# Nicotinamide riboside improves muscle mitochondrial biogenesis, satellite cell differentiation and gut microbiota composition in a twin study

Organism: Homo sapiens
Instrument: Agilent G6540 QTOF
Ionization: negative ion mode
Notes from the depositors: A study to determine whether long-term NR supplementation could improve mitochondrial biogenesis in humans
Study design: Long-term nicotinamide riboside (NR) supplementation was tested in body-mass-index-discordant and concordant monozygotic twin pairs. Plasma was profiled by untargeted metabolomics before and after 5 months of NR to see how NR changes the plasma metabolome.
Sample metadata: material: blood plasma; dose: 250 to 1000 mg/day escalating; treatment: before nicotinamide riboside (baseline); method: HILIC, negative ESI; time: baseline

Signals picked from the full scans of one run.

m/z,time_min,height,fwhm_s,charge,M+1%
472.997,8.69,8.9e2,16,-,-
294.986,8.69,8.8e2,16,-,-
452.998,8.69,8.5e2,21,-,-
699.000,8.69,8.1e2,9,-,-
336.994,8.69,8.0e2,17,-,-
344.988,8.70,1.1e3,18,-,-
341.000,8.70,8.2e2,8,-,-
572.997,8.70,8.0e2,12,-,-
458.992,8.72,9.4e2,42,-,-
546.995,8.72,9.1e2,14,-,-
486.991,8.72,8.0e2,4,-,-
636.999,8.72,8.0e2,33,-,-
428.994,8.73,8.1e2,17,-,-
408.994,8.74,1.0e3,40,-,-
430.995,8.74,9.1e2,6,-,-
583.001,8.74,8.8e2,27,-,-
372.996,8.74,8.3e2,4,-,-
326.987,8.75,8.8e2,5,-,-
376.990,8.76,9.5e2,20,-,-
314.995,8.76,8.3e2,4,-,-
358.994,8.77,9.6e2,32,-,-
490.997,8.77,8.7e2,28,-,-
374.989,8.78,8.2e2,6,-,-
318.992,8.79,9.5e2,6,-,-
280.986,8.79,8.3e2,7,-,-
426.993,8.79,8.0e2,15,-,-
324.992,8.80,9.1e2,25,-,-
516.993,8.81,8.2e2,16,-,-
386.991,8.81,8.1e2,23,-,-
454.995,8.82,8.6e2,9,-,-
374.996,8.83,8.9e2,3,-,-
318.985,8.84,1.1e3,22,-,-
314.989,8.84,1.0e3,5,-,-
697.001,8.85,8.7e2,42,-,-
300.994,8.87,8.8e2,32,-,-
468.993,8.87,8.2e2,17,-,-
356.993,8.88,1.0e3,19,-,-
406.995,8.88,8.1e2,13,-,-
420.992,8.89,8.2e2,4,-,-
418.993,8.90,1.1e3,36,-,-
341.002,8.90,9.7e2,13,-,-
298.996,8.90,9.1e2,39,-,-
396.993,8.90,8.2e2,15,-,-
512.994,8.91,9.5e2,12,-,-
456.995,8.91,8.2e2,12,-,-
689.001,8.91,8.0e2,6,-,-
497.000,8.92,8.0e2,30,-,-
432.996,8.93,9.7e2,19,-,-
438.996,8.93,9.3e2,34,-,-
520.999,8.93,8.7e2,4,-,-
600.997,8.93,8.2e2,20,-,-
394.991,8.94,9.6e2,24,-,-
573.000,8.94,9.2e2,6,-,-
597.002,8.94,8.2e2,7,-,-
417.000,8.96,1.0e3,11,-,-
268.987,8.96,8.9e2,6,-,-
434.998,8.96,8.3e2,9,-,-
514.997,8.97,8.4e2,12,-,-
368.995,8.97,8.4e2,18,-,-
561.000,8.97,8.0e2,25,-,-
314.992,8.98,1.0e3,30,-,-
350.992,8.98,1.0e3,21,-,-
797.005,8.98,8.6e2,10,-,-
352.985,9.01,8.3e2,7,-,-
386.990,9.01,8.0e2,5,-,-
418.994,9.02,9.0e2,35,-,-
338.994,9.04,9.9e2,19,-,-
691.000,9.04,8.4e2,5,-,-
537.004,9.05,1.2e3,6,-,-
276.992,9.06,9.8e2,5,-,-
390.997,9.06,9.5e2,41,-,-
508.995,9.06,9.1e2,7,-,-
504.999,9.06,8.9e2,29,-,-
420.997,9.06,8.4e2,4,-,-
517.005,9.07,8.0e2,4,-,-
130.992,9.09,8.4e2,4,-,-
510.997,9.09,8.3e2,5,-,-
356.996,9.10,1.1e3,48,-,-
470.997,9.10,8.6e2,15,-,-
244.986,9.11,1.1e3,9,-,-
256.985,9.12,8.2e2,10,-,-
587.001,9.12,8.0e2,21,-,-
324.992,9.17,9.9e2,15,-,-
659.002,9.17,9.6e2,8,-,-
340.995,9.18,8.6e2,6,-,-
374.992,9.19,9.5e2,23,-,-
334.996,9.19,8.7e2,8,-,-
296.997,9.19,8.6e2,84,-,-
358.996,9.20,1.1e3,28,-,-
424.994,9.20,9.0e2,22,-,-
338.994,9.20,8.6e2,13,-,-
268.985,9.21,9.5e2,6,-,-
472.997,9.21,9.4e2,18,-,-
376.990,9.21,9.4e2,50,-,-
426.988,9.21,8.2e2,20,-,-
326.991,9.22,1.1e3,29,-,-
669.003,9.22,8.7e2,6,-,-
484.999,9.23,8.2e2,16,-,-
456.989,9.24,9.1e2,10,-,-
516.997,9.24,8.7e2,18,-,-
